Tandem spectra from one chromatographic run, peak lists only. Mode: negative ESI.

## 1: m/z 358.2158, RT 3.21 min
59.0157 [66.7]
61.9920 [100.0]
83.0501 [28.6]
96.0088 [28.6]
98.0283 [28.6]
106.9812 [28.6]
113.0236 [28.6]
115.0525 [28.6]
116.0723 [28.6]
122.9791 [28.6]
124.1178 [28.6]
130.0824 [66.7]
135.0070 [28.6]
139.0454 [28.6]
150.9595 [28.6]
159.0738 [28.6]
165.9835 [28.6]
176.9757 [28.6]
178.0879 [28.6]
182.0517 [28.6]
185.1746 [28.6]
193.0493 [28.6]
195.1108 [28.6]
199.9437 [28.6]
209.0914 [28.6]
212.0769 [33.3]
257.9302 [33.3]
275.9771 [33.3]

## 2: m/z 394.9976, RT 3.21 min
59.0168 [50.0]
60.9925 [42.8]
61.9909 [100.0]
62.9840 [42.8]
80.9125 [42.8]
87.0113 [42.8]
101.0228 [42.8]
119.9436 [42.8]
122.9588 [50.0]
123.9754 [42.8]
126.0573 [50.0]
129.0634 [42.8]
134.0486 [42.8]
134.9597 [50.0]
138.9709 [42.8]
141.0127 [42.8]
154.0363 [42.8]
160.0377 [42.8]
168.0156 [42.8]
170.9152 [42.8]
197.0905 [50.0]
205.0087 [50.0]
217.0087 [50.0]
274.9368 [100.0]
311.1611 [50.0]
312.9560 [50.0]
316.9288 [50.0]
330.9760 [50.0]

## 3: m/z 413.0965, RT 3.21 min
61.9909 [100.0]
68.9986 [85.7]
73.0282 [100.0]
76.0001 [85.7]
78.9176 [85.7]
79.9559 [85.7]
80.9264 [100.0]
83.0130 [85.7]
94.9775 [85.7]
98.0213 [85.7]
103.0441 [85.7]
115.0480 [85.7]
116.0662 [85.7]
117.0554 [85.7]
118.0580 [85.7]
122.9807 [100.0]
134.9009 [85.7]
139.0520 [85.7]
154.0468 [85.7]
157.0579 [85.7]
161.0508 [85.7]
165.0939 [85.7]
228.1766 [85.7]
248.9548 [85.7]
250.9967 [85.7]
267.9839 [85.7]
270.8603 [100.0]
353.0983 [100.0]

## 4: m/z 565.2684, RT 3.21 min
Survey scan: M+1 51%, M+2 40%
61.9920 [42.8]
112.9564 [42.8]
115.0525 [42.8]
122.9807 [50.0]
123.9723 [42.8]
124.9663 [50.0]
134.8993 [42.8]
180.0285 [42.8]
193.0845 [42.8]
200.0510 [42.8]
223.0705 [42.8]
244.0545 [42.8]
280.1976 [42.8]
283.0086 [42.8]
290.9119 [42.8]
293.0851 [42.8]
295.1554 [42.8]
296.8938 [42.8]
362.9819 [50.0]
400.9066 [50.0]
409.1934 [42.8]
413.2486 [42.8]
419.0998 [42.8]
424.2508 [42.8]
424.9313 [42.8]
467.2293 [100.0]
505.1874 [50.0]
529.2678 [50.0]

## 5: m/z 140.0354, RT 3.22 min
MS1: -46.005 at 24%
59.0135 [85.7]
60.0218 [100.0]
65.0154 [85.7]
68.0181 [100.0]
69.0010 [85.7]
79.9597 [85.7]
92.0288 [85.7]
95.9372 [85.7]
110.0214 [85.7]

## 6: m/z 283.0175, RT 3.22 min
57.9828 [25.0]
59.0146 [100.0]
61.9909 [25.0]
72.9814 [21.4]
89.0125 [25.0]
95.0857 [21.4]
98.9907 [21.4]
110.0362 [21.4]
113.0580 [21.4]
118.9407 [21.4]
133.0547 [21.4]
143.0173 [25.0]
157.0367 [75.0]
158.0563 [21.4]
159.0561 [50.0]
167.0443 [21.4]
177.0037 [21.4]
179.1020 [21.4]
180.0210 [21.4]
182.9402 [21.4]
188.9900 [21.4]
192.0003 [21.4]
195.1540 [21.4]
201.0282 [50.0]
205.0389 [21.4]
211.0916 [21.4]
238.9877 [25.0]
240.0992 [21.4]

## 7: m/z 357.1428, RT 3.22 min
59.0189 [100.0]
61.9898 [33.3]
73.0318 [33.3]
78.9213 [33.3]
79.9547 [28.6]
80.9163 [28.6]
92.0247 [28.6]
92.9261 [33.3]
98.0213 [33.3]
99.0117 [28.6]
111.0586 [28.6]
112.0040 [28.6]
114.0508 [28.6]
115.0495 [66.7]
116.9657 [33.3]
129.0107 [28.6]
130.0503 [33.3]
132.9769 [28.6]
133.9900 [28.6]
138.0562 [28.6]
156.0153 [28.6]
159.0791 [33.3]
192.9556 [33.3]
198.8959 [33.3]
256.9876 [33.3]
274.9182 [33.3]
277.1315 [33.3]
321.1583 [33.3]

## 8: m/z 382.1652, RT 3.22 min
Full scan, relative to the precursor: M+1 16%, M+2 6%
45.9965 [5.1]
57.9732 [4.4]
59.0114 [10.2]
61.9898 [100.0]
63.9906 [4.4]
97.0401 [4.4]
98.0227 [4.4]
100.0393 [4.4]
122.9729 [15.3]
127.0279 [4.4]
134.8944 [4.4]
154.0450 [4.4]
156.0714 [4.4]
158.9976 [4.4]
180.0323 [4.4]
185.0982 [4.4]
197.9991 [4.4]
205.0450 [4.4]
211.1161 [4.4]
214.9888 [4.4]
218.0388 [4.4]
223.9150 [5.1]
226.0038 [4.4]
239.9468 [4.4]
241.9908 [4.4]
254.9506 [4.4]
259.0644 [4.4]
264.1238 [4.4]

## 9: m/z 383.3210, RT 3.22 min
59.0168 [14.3]
61.9876 [100.0]
62.9818 [12.2]
85.0315 [28.6]
94.9788 [12.2]
96.0115 [12.2]
99.0075 [12.2]
109.0669 [14.3]
111.0068 [12.2]
113.0281 [14.3]
119.0296 [12.2]
121.0620 [12.2]
122.9775 [28.6]
123.9691 [12.2]
126.8997 [28.6]
129.0522 [12.2]
131.0909 [12.2]
133.9949 [12.2]
136.9801 [12.2]
139.0719 [14.3]
155.0636 [14.3]
159.0153 [14.3]
173.1103 [14.3]
199.1397 [12.2]
202.1315 [12.2]
205.0269 [12.2]
297.2886 [28.6]
341.2711 [14.3]

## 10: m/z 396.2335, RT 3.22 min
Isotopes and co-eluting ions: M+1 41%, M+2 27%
61.9876 [33.3]
85.0353 [28.6]
112.9340 [28.6]
118.0183 [28.6]
122.9822 [66.7]
131.0345 [28.6]
139.0504 [28.6]
152.9933 [28.6]
154.0293 [28.6]
156.0556 [28.6]
159.0720 [28.6]
164.0105 [28.6]
168.0156 [28.6]
171.1394 [28.6]
184.0729 [28.6]
189.0982 [28.6]
191.0182 [28.6]
192.9907 [28.6]
196.0483 [28.6]
197.9339 [28.6]
199.1735 [100.0]
210.9283 [28.6]
221.9197 [28.6]
223.9844 [28.6]
226.9301 [28.6]
274.9345 [33.3]
290.9478 [33.3]
335.1692 [33.3]

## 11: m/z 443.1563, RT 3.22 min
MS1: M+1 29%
59.0135 [16.1]
61.9898 [10.7]
79.9547 [21.4]
80.9176 [4.6]
94.9775 [10.7]
113.0266 [4.6]
122.9760 [100.0]
124.9647 [4.6]
125.0731 [4.6]
129.0650 [4.6]
146.0244 [4.6]
157.0949 [4.6]
161.9402 [4.6]
164.0879 [4.6]
166.0125 [4.6]
170.0473 [4.6]
170.9134 [4.6]
217.0149 [5.4]
263.1062 [5.4]
269.0201 [4.6]
296.9834 [4.6]
301.2220 [4.6]
307.0721 [4.6]
313.2146 [4.6]
314.9679 [4.6]
361.0087 [5.4]
365.2129 [5.4]
383.2300 [5.4]

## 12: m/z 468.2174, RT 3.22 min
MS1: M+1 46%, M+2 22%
61.9898 [42.8]
79.9584 [42.8]
84.0456 [42.8]
97.9935 [42.8]
119.9805 [42.8]
122.9651 [50.0]
123.0835 [42.8]
125.0275 [42.8]
126.8933 [50.0]
129.0730 [42.8]
145.0783 [42.8]
151.9401 [42.8]
153.0698 [42.8]
166.0668 [42.8]
167.0116 [42.8]
178.0935 [42.8]
200.0510 [100.0]
261.1268 [50.0]
283.0653 [42.8]
286.1093 [42.8]
287.0704 [42.8]
299.1208 [42.8]
300.9977 [42.8]
302.2228 [42.8]
302.9709 [42.8]
304.1045 [42.8]
311.2231 [42.8]
424.2132 [50.0]

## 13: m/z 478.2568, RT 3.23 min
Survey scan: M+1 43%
61.9898 [100.0]
92.9275 [42.9]
122.9791 [50.0]
124.0427 [42.9]
124.9725 [42.9]
126.9013 [42.9]
133.9933 [42.9]
140.0032 [42.9]
144.8854 [42.9]
169.0628 [42.9]
194.0444 [42.9]
196.0443 [42.9]
200.0451 [50.0]
279.9342 [42.9]
281.2477 [100.0]
284.0758 [42.9]
289.1743 [42.9]
289.8630 [42.9]
293.9495 [42.9]
297.3468 [42.9]
309.8215 [42.9]
313.1002 [42.9]
313.8217 [42.9]
326.1083 [42.9]
336.1270 [42.9]
350.1075 [42.9]
389.0096 [42.9]
398.2296 [42.9]

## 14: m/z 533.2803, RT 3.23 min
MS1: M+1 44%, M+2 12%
61.9920 [8.6]
78.9188 [8.6]
80.9163 [100.0]
94.9268 [7.4]
106.0370 [7.4]
119.9436 [7.4]
122.9744 [25.9]
140.0381 [7.4]
169.0957 [7.4]
172.9070 [7.4]
173.0807 [7.4]
189.1253 [7.4]
193.0513 [7.4]
214.0502 [7.4]
216.9983 [8.6]
223.9403 [7.4]
295.8705 [8.6]
355.0312 [7.4]
357.1926 [7.4]
368.7854 [7.4]
374.9777 [8.6]
375.1274 [7.4]
376.9150 [7.4]
385.9390 [7.4]
389.8470 [7.4]
390.9827 [7.4]
473.2418 [8.6]
489.2722 [17.3]

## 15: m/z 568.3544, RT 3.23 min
61.9887 [50.0]
80.9163 [25.0]
92.9288 [21.4]
94.9213 [25.0]
119.9436 [50.0]
122.9775 [21.4]
152.9881 [21.4]
164.0285 [21.4]
185.0542 [21.4]
191.0415 [21.4]
203.0296 [21.4]
206.0463 [21.4]
214.1139 [21.4]
228.0959 [21.4]
235.9797 [21.4]
237.9960 [21.4]
265.1457 [21.4]
265.9312 [21.4]
267.2023 [21.4]
269.2091 [50.0]
375.0022 [25.0]
429.1189 [21.4]
434.1084 [21.4]
434.9139 [21.4]
480.2592 [25.0]
494.2771 [100.0]
524.2170 [25.0]
568.3626 [25.0]

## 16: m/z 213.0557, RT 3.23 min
41.0182 [28.6]
52.0204 [28.6]
57.9774 [28.6]
59.0157 [28.6]
71.0116 [28.6]
72.0110 [33.3]
79.9559 [28.6]
81.0453 [28.6]
83.0501 [28.6]
85.0120 [28.6]
88.0143 [28.6]
97.0650 [28.6]
113.0162 [100.0]
120.0452 [28.6]
124.0521 [28.6]
127.0232 [28.6]
134.9123 [28.6]
136.0442 [28.6]
140.0331 [66.7]
152.9325 [28.6]
154.0276 [33.3]
157.0068 [28.6]
169.0555 [28.6]
176.9813 [28.6]

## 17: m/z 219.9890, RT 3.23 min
42.0005 [14.2]
59.0125 [28.5]
61.9876 [100.0]
81.0238 [12.2]
119.0158 [12.2]
122.0598 [12.2]
124.0114 [12.2]
135.0511 [12.2]
138.0216 [12.2]
140.0298 [12.2]
143.9768 [12.2]
173.0216 [12.2]
175.0758 [12.2]
176.0440 [12.2]
177.0430 [12.2]
177.9979 [12.2]
205.1194 [14.2]
213.1834 [12.2]

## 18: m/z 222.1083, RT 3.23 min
42.0005 [50.0]
56.9792 [42.8]
59.0135 [100.0]
61.9909 [50.0]
63.9918 [42.8]
65.0120 [42.8]
71.0139 [42.8]
79.9534 [50.0]
80.9643 [42.8]
83.0386 [42.8]
84.0057 [42.8]
87.0126 [42.8]
96.0225 [42.8]
102.0523 [42.8]
107.0073 [42.8]
108.0201 [50.0]
118.0290 [42.8]
119.9020 [42.8]
122.9853 [42.8]
124.0036 [42.8]
133.9884 [42.8]
136.9078 [42.8]
151.0320 [50.0]
159.8848 [42.8]
167.0316 [42.8]
178.0504 [50.0]
179.0061 [42.8]
190.0057 [42.8]

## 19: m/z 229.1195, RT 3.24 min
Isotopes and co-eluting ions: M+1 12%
41.0037 [85.7]
41.9987 [85.7]
43.0175 [100.0]
59.0103 [85.7]
60.0142 [85.7]
61.9909 [85.7]
65.9981 [85.7]
71.0495 [85.7]
79.9559 [100.0]
80.9176 [85.7]
85.0276 [85.7]
92.9925 [85.7]
94.0266 [85.7]
95.0542 [85.7]
96.9571 [85.7]
106.9797 [85.7]
108.0025 [85.7]
110.0421 [85.7]
112.9863 [100.0]
114.0358 [85.7]
118.0443 [85.7]
123.0804 [85.7]
137.1019 [100.0]
138.9692 [100.0]
141.9772 [85.7]
150.9008 [85.7]
185.1173 [100.0]
229.1201 [100.0]

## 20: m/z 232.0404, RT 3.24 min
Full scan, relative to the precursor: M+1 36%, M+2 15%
59.0168 [33.3]
60.0164 [33.3]
61.9931 [66.7]
68.9951 [28.6]
71.0116 [28.6]
79.9597 [33.3]
92.0490 [28.6]
107.0480 [28.6]
121.9900 [28.6]
123.0524 [28.6]
131.0136 [28.6]
132.9105 [28.6]
133.0223 [28.6]
134.0600 [100.0]
136.0770 [28.6]
152.0770 [28.6]
159.0454 [28.6]
168.0739 [28.6]
169.1195 [28.6]
172.9865 [28.6]
232.0393 [28.6]

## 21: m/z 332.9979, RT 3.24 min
59.0125 [33.5]
60.0196 [14.3]
61.9876 [100.0]
80.9631 [14.3]
92.9288 [14.3]
110.9254 [14.3]
113.0670 [14.3]
122.9729 [14.3]
124.9239 [14.3]
126.9092 [14.3]
128.0325 [14.3]
129.0937 [16.7]
130.0936 [16.7]
131.0345 [16.7]
133.0109 [14.3]
135.0544 [14.3]
148.0163 [14.3]
150.9457 [14.3]
151.9938 [14.3]
168.9203 [14.3]
170.9905 [14.3]
173.0179 [16.7]
174.9921 [16.7]
212.9557 [16.7]
216.9776 [16.7]
220.1230 [16.7]
255.2402 [33.5]
272.9551 [33.5]

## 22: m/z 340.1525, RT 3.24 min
59.0146 [5.6]
61.9876 [100.0]
64.0637 [4.8]
73.0270 [4.8]
83.0540 [4.8]
88.0499 [4.8]
94.9816 [4.8]
98.0325 [5.6]
124.9757 [4.8]
129.0985 [4.8]
141.0360 [4.8]
151.0009 [4.8]
153.9823 [4.8]
154.9481 [4.8]
155.9433 [4.8]
163.0275 [4.8]
166.0686 [4.8]
182.0441 [4.8]
183.0733 [4.8]
184.0233 [4.8]
188.0639 [4.8]
191.0026 [4.8]
194.0562 [4.8]
195.0833 [4.8]
198.0802 [4.8]
206.0100 [4.8]
219.0359 [4.8]
296.1896 [11.1]

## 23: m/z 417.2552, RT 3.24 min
59.0114 [50.0]
61.9909 [100.0]
71.0258 [42.8]
78.9213 [42.8]
79.9509 [50.0]
98.0227 [100.0]
117.9603 [42.8]
122.9791 [100.0]
131.0635 [42.8]
148.0488 [42.8]
153.9735 [42.8]
175.9378 [42.8]
178.9648 [42.8]
195.9184 [42.8]
202.0976 [42.8]
227.1376 [50.0]
229.0010 [42.8]
236.1071 [42.8]
236.9846 [50.0]
239.0312 [42.8]
245.1446 [42.8]
252.8100 [42.8]
257.3234 [42.8]
258.9581 [42.8]
264.9718 [42.8]
267.1196 [42.8]
295.2713 [100.0]
335.1204 [50.0]

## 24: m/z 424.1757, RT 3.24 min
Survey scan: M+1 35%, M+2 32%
61.9898 [100.0]
85.9983 [42.8]
98.0199 [50.0]
99.9536 [42.8]
110.0657 [42.8]
116.9779 [50.0]
118.9345 [42.8]
122.9776 [100.0]
127.0438 [42.8]
141.0427 [42.8]
151.0217 [42.8]
160.0892 [42.8]
170.0546 [42.8]
175.0665 [42.8]
176.0571 [42.8]
179.0795 [42.8]
186.0554 [50.0]
188.0234 [42.8]
196.0424 [42.8]
199.0842 [42.8]
200.0471 [42.8]
204.0461 [42.8]
227.2139 [50.0]
228.0726 [42.8]
252.0955 [42.8]
260.0742 [50.0]
268.0092 [42.8]
394.1346 [50.0]

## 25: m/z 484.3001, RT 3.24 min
46.0004 [28.6]
61.9909 [100.0]
63.9951 [28.6]
94.9254 [28.6]
110.9639 [28.6]
123.0570 [28.6]
127.0470 [28.6]
141.0711 [28.6]
146.0312 [28.6]
151.9955 [28.6]
154.0573 [28.6]
156.0644 [28.6]
161.0758 [28.6]
169.0208 [28.6]
171.0328 [28.6]
176.0869 [28.6]
195.0362 [28.6]
224.0686 [28.6]
237.9548 [28.6]
244.9268 [28.6]
256.2425 [66.7]
269.2068 [28.6]
281.1747 [33.3]
293.2175 [28.6]
307.0992 [28.6]
307.9814 [28.6]
319.9908 [33.3]
382.1331 [33.3]

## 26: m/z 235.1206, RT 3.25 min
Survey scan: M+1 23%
59.0146 [100.0]
61.9876 [100.0]
80.9163 [42.8]
87.0165 [42.8]
88.0381 [50.0]
91.0540 [42.8]
99.0550 [50.0]
103.0541 [50.0]
106.0197 [42.8]
108.0215 [42.8]
114.0298 [42.8]
122.9791 [42.8]
130.0519 [42.8]
133.0498 [42.8]
145.0394 [42.8]
161.0063 [42.8]
165.0668 [42.8]
176.0217 [42.8]
177.1010 [42.8]
226.0482 [42.8]

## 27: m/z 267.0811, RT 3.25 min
59.0125 [100.0]
61.9887 [50.0]
73.0282 [42.8]
79.9559 [50.0]
87.0585 [50.0]
99.0089 [42.8]
107.0480 [42.8]
108.0215 [42.8]
111.0068 [42.8]
115.0556 [42.8]
127.0549 [42.8]
129.0107 [42.8]
130.9992 [42.8]
136.0016 [50.0]
137.0097 [42.8]
151.0735 [42.8]
175.9247 [42.8]
182.0081 [42.8]
190.0328 [42.8]
191.1444 [42.8]
193.1138 [42.8]
195.0441 [50.0]
205.0349 [42.8]
205.8809 [42.8]
206.0241 [42.8]
236.0164 [42.8]

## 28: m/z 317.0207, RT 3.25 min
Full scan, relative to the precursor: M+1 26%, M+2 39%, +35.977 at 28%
43.0166 [21.4]
58.0299 [21.4]
59.0179 [21.4]
61.9898 [21.4]
80.9568 [21.4]
85.0250 [21.4]
93.0223 [21.4]
98.0255 [21.4]
99.9269 [21.4]
100.0393 [21.4]
100.9508 [21.4]
105.0178 [21.4]
115.0224 [25.0]
116.9293 [21.4]
117.0417 [21.4]
121.0233 [21.4]
122.9776 [21.4]
125.0433 [21.4]
129.0969 [21.4]
136.9522 [21.4]
152.0804 [25.0]
159.0153 [100.0]
174.9958 [25.0]
194.9008 [25.0]
216.9983 [25.0]
239.1008 [25.0]
254.9462 [25.0]
257.2423 [25.0]

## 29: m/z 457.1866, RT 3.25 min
61.9931 [50.0]
76.9722 [21.4]
92.9153 [21.4]
96.9765 [21.4]
106.9812 [21.4]
122.9713 [25.0]
124.9788 [21.4]
142.0073 [21.4]
145.0563 [21.4]
152.9951 [25.0]
154.0206 [21.4]
154.8956 [21.4]
162.0565 [21.4]
167.0425 [21.4]
173.0493 [21.4]
186.1282 [21.4]
201.0202 [21.4]
215.0671 [21.4]
217.0025 [100.0]
227.0720 [21.4]
234.9511 [21.4]
248.1107 [21.4]
258.1514 [21.4]
260.8703 [21.4]
280.0988 [21.4]
298.0403 [21.4]
375.0022 [50.0]
396.8455 [25.0]

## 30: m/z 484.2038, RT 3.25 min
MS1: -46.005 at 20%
61.9898 [100.0]
85.0315 [28.6]
94.9227 [28.6]
96.9751 [28.6]
101.0680 [28.6]
117.9267 [28.6]
120.0144 [28.6]
121.9418 [28.6]
122.9713 [28.6]
129.0666 [28.6]
157.8832 [28.6]
160.0679 [28.6]
165.0903 [28.6]
167.1024 [28.6]
170.0528 [28.6]
171.0126 [28.6]
186.9189 [28.6]
195.0539 [28.6]
300.0525 [28.6]
300.9684 [28.6]
301.9322 [28.6]
303.0027 [28.6]
303.9525 [28.6]
314.8358 [28.6]
319.9380 [28.6]
328.0348 [28.6]
386.1903 [33.3]
451.3224 [33.3]

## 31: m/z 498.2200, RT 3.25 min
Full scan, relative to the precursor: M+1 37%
61.9876 [100.0]
101.0468 [21.4]
115.0405 [21.4]
119.9774 [21.4]
166.0088 [21.4]
171.0824 [21.4]
175.9955 [21.4]
178.0635 [21.4]
196.0266 [21.4]
199.1695 [21.4]
200.1385 [21.4]
202.0257 [21.4]
214.0440 [21.4]
229.0542 [21.4]
238.1456 [21.4]
255.1504 [21.4]
257.2220 [25.0]
273.0178 [21.4]
289.1003 [21.4]
301.2147 [25.0]
305.9993 [21.4]
307.1779 [21.4]
322.0403 [21.4]
331.0680 [21.4]
334.1384 [21.4]
356.1734 [21.4]
364.9901 [21.4]
430.1909 [25.0]

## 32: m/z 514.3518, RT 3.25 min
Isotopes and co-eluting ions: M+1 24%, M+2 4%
61.9876 [100.0]
115.0405 [2.0]

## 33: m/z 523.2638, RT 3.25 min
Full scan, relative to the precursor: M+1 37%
61.9865 [100.0]
79.9584 [75.0]
96.9695 [21.4]
101.0214 [21.4]
122.9807 [25.0]
134.9629 [21.4]
146.9701 [21.4]
151.9990 [21.4]
152.9968 [25.0]
155.9802 [21.4]
162.9235 [21.4]
179.1020 [21.4]
196.0384 [25.0]
200.0630 [21.4]
216.9921 [25.0]
219.1462 [21.4]
223.0411 [21.4]
236.0272 [21.4]
244.9115 [21.4]
269.2276 [21.4]
283.1671 [21.4]
294.1832 [21.4]
317.2065 [21.4]
320.9493 [25.0]
326.1971 [25.0]
332.1147 [25.0]
464.2209 [50.0]
479.2527 [50.0]

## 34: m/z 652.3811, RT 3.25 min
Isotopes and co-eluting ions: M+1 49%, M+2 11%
61.9876 [7.2]
94.9254 [6.1]
122.9776 [6.1]
151.0717 [6.1]
153.0907 [7.2]
153.9805 [6.1]
309.2083 [7.2]
317.0139 [6.1]
335.2876 [7.2]
337.0010 [6.1]
338.1293 [6.1]
351.2075 [6.1]
353.1353 [6.1]
362.1765 [6.1]
424.2017 [21.5]
438.2290 [35.8]
449.1933 [7.2]
475.2188 [7.2]
517.2806 [7.2]
520.2669 [7.2]
523.8181 [6.1]
527.2297 [6.1]
534.2908 [100.0]
574.3115 [7.2]
578.3228 [21.5]
592.3199 [7.2]
604.2507 [7.2]
616.2936 [7.2]

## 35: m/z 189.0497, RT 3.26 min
45.0012 [28.6]
59.0167 [66.7]
61.9886 [100.0]
64.0232 [28.6]
65.0392 [28.6]
72.9945 [28.6]
79.9772 [28.6]
85.0314 [28.6]
89.0244 [28.6]
99.0102 [66.7]
113.0191 [33.3]
119.0387 [28.6]
126.9012 [66.7]
129.0170 [33.3]
134.9138 [28.6]
145.0274 [33.3]

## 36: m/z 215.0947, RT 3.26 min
41.0064 [28.6]
41.9977 [66.7]
44.9965 [28.6]
56.9834 [28.6]
59.0157 [100.0]
70.9937 [33.3]
72.0133 [28.6]
83.0500 [66.7]
87.0138 [66.7]
88.0156 [28.6]
89.0231 [28.6]
99.0158 [28.6]
110.0361 [28.6]
113.0728 [28.6]
116.0479 [28.6]
116.9489 [28.6]
127.0073 [28.6]
136.9093 [28.6]
142.0240 [33.3]
155.0267 [33.3]
158.9691 [28.6]

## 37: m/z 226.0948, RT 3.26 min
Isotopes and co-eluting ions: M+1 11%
41.0244 [28.6]
42.0005 [66.7]
44.9974 [28.6]
52.0183 [28.6]
59.0135 [100.0]
60.0196 [28.6]
61.9875 [100.0]
66.0346 [28.6]
71.0151 [28.6]
79.9546 [28.6]
83.0526 [33.3]
87.0086 [28.6]
93.0466 [66.7]
94.9815 [33.3]
96.9598 [28.6]
97.9920 [28.6]
100.0448 [28.6]
108.0696 [28.6]
109.0330 [28.6]
110.0287 [28.6]
122.9728 [33.3]
124.0082 [33.3]
126.0004 [28.6]
138.0148 [28.6]
164.0770 [28.6]
183.0313 [28.6]
208.0176 [28.6]

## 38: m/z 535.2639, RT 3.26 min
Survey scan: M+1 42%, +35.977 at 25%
61.9897 [50.0]
80.9162 [42.9]
82.0312 [42.9]
98.0185 [42.9]
121.9448 [42.9]
122.9821 [50.0]
155.9906 [42.9]
168.0446 [42.9]
169.1358 [42.9]
175.0236 [42.9]
196.0422 [50.0]
202.0435 [42.9]
211.1118 [42.9]
233.0034 [42.9]
268.9554 [42.9]
278.9802 [42.9]
287.1035 [42.9]
294.1035 [42.9]
311.9075 [42.9]
328.9285 [42.9]
332.9806 [42.9]
337.2484 [50.0]
338.2479 [100.0]
349.0326 [42.9]
352.1665 [42.9]
448.2195 [50.0]
474.9059 [50.0]
491.2508 [100.0]

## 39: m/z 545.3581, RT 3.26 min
44.9993 [21.4]
61.9897 [100.0]
79.9584 [21.4]
94.9253 [21.4]
96.9612 [21.4]
117.0188 [21.4]
122.9759 [50.0]
133.9899 [21.4]
164.0698 [21.4]
168.9019 [21.4]
175.0292 [21.4]
222.0996 [21.4]
227.1184 [21.4]
286.3469 [21.4]
299.0040 [21.4]
305.9229 [21.4]
317.0336 [21.4]
334.1664 [21.4]
338.2375 [21.4]
342.2684 [21.4]
348.2061 [21.4]
349.9284 [21.4]
357.1711 [21.4]
376.1621 [21.4]
380.9278 [21.4]
396.1204 [21.4]
397.1895 [21.4]
413.1883 [21.4]

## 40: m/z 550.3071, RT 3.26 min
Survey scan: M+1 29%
61.9908 [14.4]
78.9200 [12.3]
92.9287 [12.3]
98.0254 [28.8]
122.9728 [28.8]
153.0941 [28.8]
199.1356 [57.5]
200.0191 [12.3]
202.0415 [12.3]
204.0018 [12.3]
206.1289 [12.3]
214.0541 [12.3]
225.9234 [12.3]
241.0995 [12.3]
248.9413 [12.3]
266.0341 [12.3]
277.1805 [28.8]
279.2173 [14.4]
295.1890 [100.0]
331.8430 [14.4]
335.2256 [43.1]
353.2459 [28.8]
396.1791 [71.9]
415.9179 [12.3]
424.6761 [12.3]
424.8267 [12.3]
484.2553 [14.4]
492.2293 [28.8]

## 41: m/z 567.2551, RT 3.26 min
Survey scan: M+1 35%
61.9908 [25.0]
78.9188 [25.0]
98.9431 [25.0]
114.9259 [25.0]
122.9775 [25.0]
126.9012 [50.0]
255.1210 [25.0]
335.2256 [25.0]
408.9600 [25.0]
425.0701 [25.0]
440.9629 [25.0]
443.2351 [21.4]
444.1824 [21.4]
445.1218 [21.4]
447.1877 [21.4]
448.9130 [21.4]
479.2523 [100.0]
480.1788 [25.0]
484.9235 [25.0]
487.2069 [25.0]
492.2262 [25.0]
493.1776 [25.0]
505.2344 [50.0]
507.2137 [25.0]
523.2325 [100.0]
549.2580 [25.0]
550.2630 [75.0]
552.1733 [25.0]

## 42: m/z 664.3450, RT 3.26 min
61.9997 [42.8]
94.9226 [50.0]
122.9728 [100.0]
200.0469 [100.0]
220.9409 [50.0]
361.1900 [50.0]
380.9196 [42.8]
463.2491 [50.0]
468.1955 [50.0]
523.2293 [50.0]
526.1263 [42.8]
527.2228 [42.8]
535.2296 [42.8]
536.2379 [42.8]
537.2341 [42.8]
549.1362 [42.8]
552.1799 [42.8]
554.3152 [42.8]
558.8207 [42.8]
560.2635 [42.8]
567.2337 [42.8]
569.7501 [42.8]
580.7716 [42.8]
590.2896 [100.0]
598.2717 [50.0]
619.2760 [50.0]
620.2486 [50.0]
645.9107 [50.0]

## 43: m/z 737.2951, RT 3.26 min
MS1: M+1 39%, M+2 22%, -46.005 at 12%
61.9886 [42.9]
146.9665 [42.9]
151.0198 [42.9]
180.9232 [42.9]
214.0212 [42.9]
273.1174 [42.9]
284.0851 [42.9]
294.0625 [42.9]
310.0315 [42.9]
346.9590 [42.9]
357.1180 [42.9]
413.1883 [42.9]
610.2794 [42.9]
612.2667 [42.9]
614.9506 [42.9]
616.1152 [42.9]
621.2604 [42.9]
625.2213 [42.9]
630.2809 [42.9]
633.2091 [42.9]
633.9095 [42.9]
637.0836 [42.9]
639.0147 [42.9]
655.3235 [42.9]
677.5067 [100.0]
693.3489 [50.0]
701.2828 [50.0]
734.9664 [50.0]

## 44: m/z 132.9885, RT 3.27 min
59.0146 [100.0]
71.0151 [42.8]
73.0293 [42.8]
97.9364 [50.0]
99.9254 [42.8]

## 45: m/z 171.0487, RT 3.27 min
42.0005 [100.0]
46.9969 [85.7]
59.0103 [85.7]
67.9983 [85.7]
72.0109 [85.7]
79.0162 [85.7]
84.0481 [100.0]
85.0366 [100.0]
89.0310 [85.7]
110.9949 [85.7]
123.0850 [85.7]
125.0903 [85.7]

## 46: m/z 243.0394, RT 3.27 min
41.9977 [33.3]
55.0179 [28.6]
57.0332 [33.3]
57.9774 [28.6]
59.0113 [100.0]
61.9864 [66.7]
66.0106 [28.6]
69.0021 [66.7]
71.0151 [66.7]
75.0061 [28.6]
80.9099 [28.6]
82.0299 [66.7]
83.0206 [28.6]
85.0314 [28.6]
87.0086 [66.7]
89.0231 [66.7]
91.0298 [28.6]
96.9612 [28.6]
98.8997 [28.6]
99.0102 [66.7]
100.9874 [28.6]
108.0083 [28.6]
109.0697 [28.6]
110.0273 [33.3]
111.0067 [28.6]
112.9832 [33.3]
116.9520 [33.3]
129.0154 [66.7]

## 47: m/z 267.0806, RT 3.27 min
59.0157 [100.0]
61.9942 [100.0]
72.9957 [85.7]
75.0048 [85.7]
79.9521 [100.0]
84.0095 [85.7]
85.0262 [85.7]
86.0308 [85.7]
87.0060 [85.7]
89.0138 [85.7]
92.9260 [85.7]
95.0171 [85.7]
97.0414 [85.7]
100.0181 [85.7]
106.9796 [85.7]
122.9775 [100.0]
124.0066 [100.0]
124.9238 [85.7]
135.0298 [85.7]
136.0081 [85.7]
139.0171 [85.7]
150.0422 [85.7]
159.0187 [85.7]
161.0739 [85.7]
162.0045 [85.7]
175.9991 [85.7]
179.0793 [85.7]
195.0341 [100.0]

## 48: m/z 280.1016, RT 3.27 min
42.0023 [50.0]
61.9886 [100.0]
79.9584 [42.8]
80.9542 [42.8]
96.9625 [42.8]
108.0214 [42.8]
124.0035 [42.8]
126.9027 [42.8]
128.0356 [42.8]
133.0108 [50.0]
133.9981 [42.8]
135.0265 [42.8]
140.0546 [42.8]
148.0025 [42.8]
161.9347 [42.8]
166.0087 [42.8]
176.9643 [42.8]
179.0417 [42.8]
194.9595 [42.8]
198.0405 [42.8]
204.0419 [42.8]
206.0623 [42.8]
208.1372 [42.8]
212.0501 [42.8]
217.9597 [42.8]
262.0744 [100.0]

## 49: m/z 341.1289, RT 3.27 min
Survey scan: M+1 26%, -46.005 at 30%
59.0146 [66.7]
61.9886 [33.3]
78.9200 [28.6]
83.0475 [66.7]
94.9240 [28.6]
98.0240 [28.6]
99.0437 [28.6]
102.0110 [28.6]
105.8995 [28.6]
109.0213 [28.6]
112.9922 [28.6]
115.0540 [100.0]
116.0328 [28.6]
123.0788 [28.6]
126.9059 [33.3]
127.0389 [66.7]
135.0608 [28.6]
137.0952 [28.6]
143.0424 [28.6]
145.0494 [66.7]
151.0492 [66.7]
187.0744 [33.3]
195.1578 [33.3]
201.0121 [28.6]
214.9742 [33.3]
261.1107 [66.7]
281.2475 [33.3]
296.9299 [33.3]

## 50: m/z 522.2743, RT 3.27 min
61.9886 [33.3]
78.9575 [28.6]
79.9546 [28.6]
118.9053 [28.6]
122.9728 [28.6]
126.9012 [28.6]
138.0561 [28.6]
145.0156 [28.6]
152.0023 [33.3]
166.0196 [28.6]
179.1094 [28.6]
192.9574 [28.6]
194.9497 [28.6]
203.0595 [28.6]
205.0488 [28.6]
221.1916 [28.6]
223.0304 [33.3]
242.1371 [28.6]
250.8229 [28.6]
275.0904 [28.6]
280.9436 [28.6]
281.2381 [28.6]
281.9456 [28.6]
293.1691 [33.3]
297.0825 [28.6]
298.2050 [28.6]
325.2052 [100.0]
358.9234 [33.3]

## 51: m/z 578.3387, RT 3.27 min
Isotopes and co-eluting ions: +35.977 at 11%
57.9753 [28.6]
59.0124 [28.6]
96.9695 [28.6]
99.9507 [28.6]
121.9402 [28.6]
122.9759 [33.3]
134.8730 [28.6]
134.9840 [28.6]
135.9769 [28.6]
152.9967 [66.7]
181.0008 [66.7]
182.0554 [33.3]
206.0098 [28.6]
210.0820 [28.6]
236.0616 [28.6]
242.1087 [28.6]
254.1299 [28.6]
263.0992 [28.6]
278.0163 [28.6]
279.2361 [28.6]
293.1715 [28.6]
297.2448 [28.6]
306.0654 [28.6]
309.2822 [33.3]
445.2700 [33.3]
491.2758 [100.0]
504.3188 [33.3]
522.2621 [66.7]

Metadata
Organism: Haliotis discus hannai
MS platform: ABI Sciex 5600 TripleTOF
Preparation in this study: Hepatopancreas of three pooled abalones ground in liquid nitrogen, extracted with methanol:acetonitrile:water 2:2:1, dried and reconstituted; HILIC UHPLC (BEH Amide) on TripleTOF 6600, positive and negative mode.
This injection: material: hepatopancreas; treatment: 31 °C acute heat for 3 hours; method: negative ion mode, HILIC; acclimation: 30 °C for 62 days; heat exposure: group H exposure to 31°C for 3hours
Study: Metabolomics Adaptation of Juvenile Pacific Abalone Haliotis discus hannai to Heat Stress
